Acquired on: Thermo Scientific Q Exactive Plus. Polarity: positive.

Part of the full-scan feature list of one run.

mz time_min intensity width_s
332.0943 0.80 3.6e6 3
205.1181 0.80 3.0e6 8
276.1186 0.80 2.8e6 5
305.1340 0.80 2.5e6 6
178.0708 0.80 2.4e6 4
127.0388 0.80 2.1e6 7
292.1022 0.80 2.1e6 5
320.1447 0.80 1.9e6 5
233.0628 0.80 1.9e6 3
217.0316 0.80 1.8e6 3
543.1306 0.80 1.5e6 4
248.1238 0.80 1.3e6 5
243.0375 0.80 1.1e6 5
325.1128 0.80 9.5e5 5
476.1603 0.80 9.0e5 3
190.5998 0.80 8.2e5 3
319.1243 0.80 6.9e5 3
335.0938 0.80 6.3e5 3
291.1295 0.80 6.0e5 4
418.1546 0.80 5.8e5 3
250.0918 0.80 5.5e5 3
87.0440 0.82 4.0e6 3
171.0762 0.82 3.8e6 3
272.0871 0.82 3.6e6 2
406.1311 0.82 3.5e6 3
190.1182 0.82 3.2e6 3
117.0674 0.82 3.1e6 2
220.0814 0.82 2.9e6 3
269.1128 0.82 2.6e6 2
292.1132 0.82 1.2e6 3
366.1389 0.82 8.0e5 3
335.1554 0.82 6.9e5 3
219.0973 0.83 3.4e6 4
190.1435 0.83 3.2e6 2
256.0812 0.83 2.7e6 3
126.0546 0.83 2.6e6 4
168.0653 0.83 2.5e6 5
201.0866 0.83 2.4e6 3
238.0920 0.83 1.5e6 7
234.1334 0.83 1.5e6 2
96.0442 0.83 1.4e6 4
236.1489 0.83 9.7e5 3
363.0683 0.83 9.1e5 7
292.0846 0.84 3.7e6 3
254.0879 0.84 2.3e6 3
194.0480 0.84 2.3e6 3
216.0978 0.84 2.2e6 3
119.0833 0.84 2.1e6 3
228.0978 0.84 2.0e6 3
277.1392 0.84 1.9e6 5
224.0585 0.84 1.8e6 3
202.0820 0.84 1.8e6 2
307.1495 0.84 1.8e6 3
290.1232 0.84 1.6e6 3
232.1290 0.84 1.6e6 3
335.1096 0.84 1.5e6 2
333.1651 0.84 1.4e6 6
302.1343 0.84 1.4e6 6
102.0912 0.84 1.3e6 4
278.1234 0.84 1.2e6 3
170.0811 0.84 1.2e6 3
140.0697 0.84 1.2e6 4
272.1238 0.84 1.1e6 3
318.1292 0.84 1.1e6 3
306.1291 0.84 1.1e6 3
320.1082 0.84 8.7e5 3
117.0544 0.84 8.5e5 6
234.0970 0.84 8.4e5 6
305.0854 0.84 7.3e5 3
342.1391 0.84 7.3e5 9
362.1077 0.84 7.3e5 4
202.1071 0.84 6.8e5 5
196.0959 0.84 6.7e5 3
291.1182 0.84 6.4e5 6
248.1127 0.85 3.5e6 3
383.1472 0.85 3.5e6 2
138.0492 0.85 3.3e6 2
188.0915 0.85 3.2e6 3
294.1180 0.85 3.0e6 3
261.1444 0.85 2.8e6 3
268.1036 0.85 2.7e6 3
152.0540 0.85 2.7e6 2
190.1071 0.85 2.6e6 3
181.1052 0.85 2.6e6 3
128.0705 0.85 2.5e6 3
121.0646 0.85 2.4e6 3
304.1500 0.85 2.3e6 4
236.1127 0.85 2.1e6 3
129.1020 0.85 2.1e6 3
166.0578 0.85 2.1e6 3
201.1231 0.85 2.0e6 3
526.2428 0.85 2.0e6 2
226.1183 0.85 2.0e6 4
231.1338 0.85 1.9e6 3
286.1393 0.85 1.9e6 8
176.0553 0.85 1.9e6 3
276.1076 0.85 1.8e6 3
258.1084 0.85 1.8e6 3
212.1028 0.85 1.8e6 3
432.1717 0.85 1.8e6 3
226.0683 0.85 1.8e6 8
434.1886 0.85 1.7e6 2
188.1154 0.85 1.7e6 3
290.1342 0.85 1.7e6 3
172.0603 0.85 1.5e6 3
137.0790 0.85 1.4e6 2
143.0702 0.85 1.4e6 2
257.1129 0.85 1.4e6 3
259.0922 0.85 1.3e6 3
276.1553 0.85 1.2e6 3
321.1290 0.85 1.2e6 6
296.0984 0.85 1.2e6 6
109.0282 0.85 1.1e6 6
371.1454 0.85 1.1e6 4
164.0546 0.85 1.1e6 8
260.1604 0.85 1.0e6 2
289.1391 0.85 9.8e5 3
134.0351 0.85 9.7e5 2
334.1601 0.85 9.5e5 3
305.0977 0.85 9.4e5 2
216.1231 0.85 9.3e5 2
178.0531 0.85 8.6e5 4
99.0439 0.85 8.4e5 7
303.1184 0.85 6.2e5 3
111.0439 0.85 5.3e5 7
294.1544 0.86 3.7e6 4
245.1603 0.86 1.7e6 3
188.1279 0.86 1.4e6 4
184.0603 0.86 9.2e5 4
381.0789 0.89 7.5e5 3
214.0588 0.89 7.2e5 6
242.0423 0.90 3.8e6 10
189.0523 0.90 1.9e6 4
353.1915 0.90 1.2e6 5
115.0501 0.90 1.0e6 7
123.0405 0.90 5.0e5 6
83.5360 0.90 4.5e5 5
279.1337 0.91 3.0e6 6
151.0964 0.91 2.6e6 5
82.5373 0.91 2.2e6 8
173.0784 0.91 2.0e6 5
282.1909 0.91 1.2e6 3
175.0016 0.91 9.6e5 6
187.0086 0.91 7.5e5 4
279.1008 0.91 7.3e5 8
168.1230 0.91 6.5e5 5
291.0484 0.91 6.3e5 5
173.1647 0.91 6.2e5 5
90.5257 0.91 5.6e5 5
91.5423 0.91 5.5e5 7
335.1810 0.91 5.2e5 3
196.1542 0.91 5.0e5 4
127.0501 0.93 3.0e6 6
182.0294 0.93 2.0e6 12
203.0314 0.93 1.3e6 5
187.0573 0.93 1.3e6 5
173.1284 0.93 1.3e6 6
112.0318 0.93 1.1e6 5
321.0664 0.93 8.7e5 4
267.1702 0.93 7.2e5 2
200.0402 0.93 6.4e5 5
259.0297 0.94 2.4e6 5
377.0560 0.94 6.0e5 5
277.0402 0.94 5.4e5 4
101.0233 0.96 2.2e6 6
213.9795 0.98 6.7e5 8
191.0912 0.98 6.3e5 8
195.1226 0.99 1.7e6 9
240.1804 0.99 4.5e5 10
110.0200 1.03 5.0e5 11
98.5120 1.04 2.8e6 12
113.9637 1.04 1.7e6 16
172.9770 1.14 7.3e5 18
89.0598 1.20 3.2e6 8
109.1012 1.21 6.2e5 258
182.9851 1.22 5.1e5 22
131.1179 1.23 2.2e6 4
159.9692 1.23 5.1e5 10
141.9586 1.25 8.1e5 21
222.1123 1.26 7.1e5 3
168.1130 1.27 3.9e6 2
262.1284 1.27 3.8e6 2
186.0872 1.27 3.6e6 3
174.0760 1.27 3.5e6 3
280.1388 1.27 3.5e6 2
353.1372 1.27 3.5e6 2
212.1392 1.27 3.5e6 2
102.0548 1.27 3.4e6 3
203.1389 1.27 3.1e6 3
236.1127 1.27 3.1e6 3
244.1291 1.27 3.1e6 2
189.1232 1.27 3.0e6 3
188.0915 1.27 3.0e6 3
176.0552 1.27 2.9e6 3
248.1128 1.27 2.8e6 3
116.0528 1.27 2.8e6 2
219.1338 1.27 2.7e6 3
131.0338 1.27 2.7e6 3
172.0967 1.27 2.6e6 2
247.1288 1.27 2.6e6 3
246.1334 1.27 2.6e6 3
85.0285 1.27 2.3e6 3
84.0809 1.27 2.2e6 4
244.0926 1.27 2.2e6 2
286.0968 1.27 2.2e6 2
158.0811 1.27 2.1e6 3
206.1021 1.27 2.1e6 3
175.5947 1.27 2.1e6 2
140.0341 1.27 1.8e6 2
275.1235 1.27 1.8e6 2
434.2241 1.27 1.8e6 2
244.0816 1.27 1.7e6 3
398.1653 1.27 1.6e6 2
155.0813 1.27 1.6e6 3
233.1494 1.27 1.6e6 4
218.1023 1.27 1.5e6 3
138.0428 1.27 1.5e6 2
148.0967 1.27 1.5e6 3
128.0705 1.27 1.5e6 4
256.1290 1.27 1.4e6 2
199.6052 1.27 1.4e6 2
190.1072 1.27 1.4e6 3
208.6106 1.27 1.3e6 2
246.1084 1.27 1.3e6 3
158.0924 1.27 1.3e6 2
254.0882 1.27 1.3e6 2
114.0548 1.27 1.3e6 5
134.0446 1.27 1.2e6 4
129.0545 1.27 1.2e6 3
266.1233 1.27 1.2e6 3
87.0263 1.27 1.2e6 2
158.0448 1.27 1.2e6 3
296.0986 1.27 1.1e6 2
272.1714 1.27 1.1e6 2
321.1652 1.27 1.1e6 2
95.0603 1.27 1.1e6 3
290.1231 1.27 1.1e6 3
169.0355 1.27 1.0e6 2
240.0865 1.27 1.0e6 2
112.0392 1.27 1.0e6 2
189.0868 1.27 1.0e6 2
254.1244 1.27 1.0e6 2
258.1084 1.27 1.0e6 3
210.0759 1.27 9.9e5 2
282.0641 1.27 9.9e5 2
138.0547 1.27 9.8e5 3
250.1284 1.27 9.8e5 2
210.0606 1.27 9.7e5 2
226.1185 1.27 9.7e5 2
97.0283 1.27 9.7e5 4
233.1131 1.27 9.6e5 3
292.0847 1.27 9.4e5 4
226.0709 1.27 9.4e5 2
256.0814 1.27 9.1e5 2
259.1287 1.27 9.1e5 2
544.2225 1.27 9.0e5 2
432.1717 1.27 8.9e5 2
136.0617 1.27 8.8e5 2
238.0930 1.27 8.8e5 3
224.0916 1.27 8.7e5 3
418.1914 1.27 8.6e5 3
216.1230 1.27 8.5e5 2
156.0291 1.27 8.5e5 2
208.0638 1.27 8.5e5 2
290.1344 1.27 8.4e5 2
103.0388 1.27 8.3e5 4
144.0654 1.27 8.2e5 4
277.1392 1.27 8.0e5 2
226.0821 1.27 8.0e5 2
107.0701 1.27 8.0e5 3
351.1757 1.27 7.8e5 2
269.1607 1.27 7.4e5 6
277.1029 1.27 7.3e5 3
294.1180 1.27 7.2e5 3
515.2091 1.27 7.1e5 2
219.0974 1.27 7.0e5 3
238.0744 1.27 7.0e5 2
305.1339 1.27 6.7e5 3
201.1232 1.27 6.7e5 2
188.0553 1.27 6.6e5 2
174.1125 1.27 6.5e5 2
170.0810 1.27 6.5e5 3
195.1127 1.27 6.2e5 2
99.0440 1.27 6.2e5 4
233.0768 1.27 6.2e5 2
88.0392 1.27 6.2e5 3
312.1108 1.27 6.1e5 2
205.0822 1.27 6.1e5 3
333.1654 1.27 6.1e5 2
168.0655 1.27 6.0e5 3
228.0977 1.27 5.9e5 2
106.0489 1.27 5.6e5 5
192.0325 1.27 5.4e5 3
278.1234 1.27 5.4e5 3
201.0868 1.27 5.4e5 4
320.1447 1.27 5.4e5 2
199.1075 1.27 5.2e5 3
190.0821 1.27 5.1e5 3
289.1389 1.27 5.0e5 3
129.0181 1.27 5.0e5 5
247.0921 1.27 4.9e5 3
126.0548 1.27 4.9e5 5
246.1451 1.27 4.8e5 2
147.0651 1.27 4.8e5 3
318.1294 1.27 4.8e5 2
175.1075 1.27 4.8e5 3
263.0872 1.27 4.7e5 3
292.1023 1.27 4.6e5 5
403.1343 1.27 4.4e5 3
255.1340 1.27 4.4e5 2
335.1095 1.27 4.3e5 3
83.0493 1.27 4.3e5 3
81.0449 1.27 4.3e5 3
89.0597 1.28 3.7e6 15
84.0445 1.28 1.8e6 7
215.1390 1.28 1.6e6 4
215.1025 1.28 8.3e5 3
344.0903 1.28 7.8e5 3
257.1130 1.28 5.3e5 3
276.1076 1.28 5.1e5 3
288.1186 1.28 4.7e5 3
188.1153 1.30 1.1e6 4
305.0977 1.31 5.4e5 9
172.0603 1.32 1.7e6 4
316.1402 1.32 7.5e5 4
261.1444 1.32 7.3e5 6
163.0754 1.32 5.5e5 4
369.1653 1.32 5.2e5 4
212.0528 1.32 4.9e5 4
228.0268 1.32 4.5e5 5
115.0501 1.34 4.1e6 6
371.1446 1.34 2.6e6 5
121.0841 1.34 4.6e5 21
162.0583 1.35 3.7e6 3
98.5119 1.35 1.8e6 11
143.0702 1.35 1.5e6 5
318.1196 1.35 1.4e6 5
161.0809 1.35 1.2e6 5
385.1602 1.35 7.9e5 6
103.0541 1.35 5.2e5 16
97.0648 1.35 4.7e5 6
119.0491 1.36 4.1e6 5
147.0440 1.36 3.7e6 5
91.0542 1.36 2.7e6 5
95.0491 1.36 1.7e6 5
268.1039 1.36 1.6e6 5
363.1548 1.36 1.1e6 3
107.0490 1.36 5.2e5 11
252.0727 1.37 1.6e6 4
205.1183 1.37 1.5e6 5
440.1659 1.37 5.8e5 5
259.0924 1.39 1.7e6 5
195.1226 1.39 1.6e6 37
240.1804 1.39 1.0e6 10
254.1597 1.39 6.5e5 11
264.0899 1.39 4.5e5 5
176.0917 1.40 1.2e6 5
240.0865 1.40 4.8e5 5
188.1280 1.41 1.8e6 6
142.1226 1.41 6.8e5 5
232.1291 1.43 8.2e5 5
221.0918 1.43 8.1e5 5
189.1231 1.45 3.1e6 5
246.1446 1.45 9.0e5 5
276.1075 1.47 2.8e6 5
383.1476 1.47 2.2e6 8
226.1548 1.47 1.2e6 5
152.0566 1.48 3.2e6 10
213.9795 1.48 1.2e6 9
206.1021 1.48 7.7e5 5
375.1758 1.48 7.2e5 6
407.9980 1.48 6.7e5 7
425.2123 1.48 5.7e5 4
113.0344 1.49 2.3e6 7
224.0552 1.49 1.0e6 6
355.1495 1.49 6.5e5 5
117.0545 1.49 5.5e5 7
119.0338 1.49 5.4e5 6
99.0440 1.49 5.0e5 5
269.0878 1.50 2.5e6 5
162.0549 1.50 2.0e6 6
129.1021 1.50 8.0e5 5
220.0814 1.50 7.5e5 8
206.0445 1.50 4.7e5 6
219.1339 1.52 2.1e6 5
121.0647 1.52 1.6e6 7
138.0913 1.52 4.4e5 5
204.0502 1.53 4.7e5 5
151.0614 1.56 2.2e6 5
241.1545 1.56 1.3e6 23
195.0763 1.57 5.3e5 6
315.1774 1.57 4.7e5 6
229.1184 1.58 1.5e6 5
212.1028 1.58 1.1e6 7
230.1135 1.61 7.4e5 6
164.0705 1.61 5.1e5 6
118.0862 1.62 4.0e6 23
89.0597 1.62 3.0e6 32
260.0586 1.62 1.6e6 7
220.1180 1.62 1.4e6 37
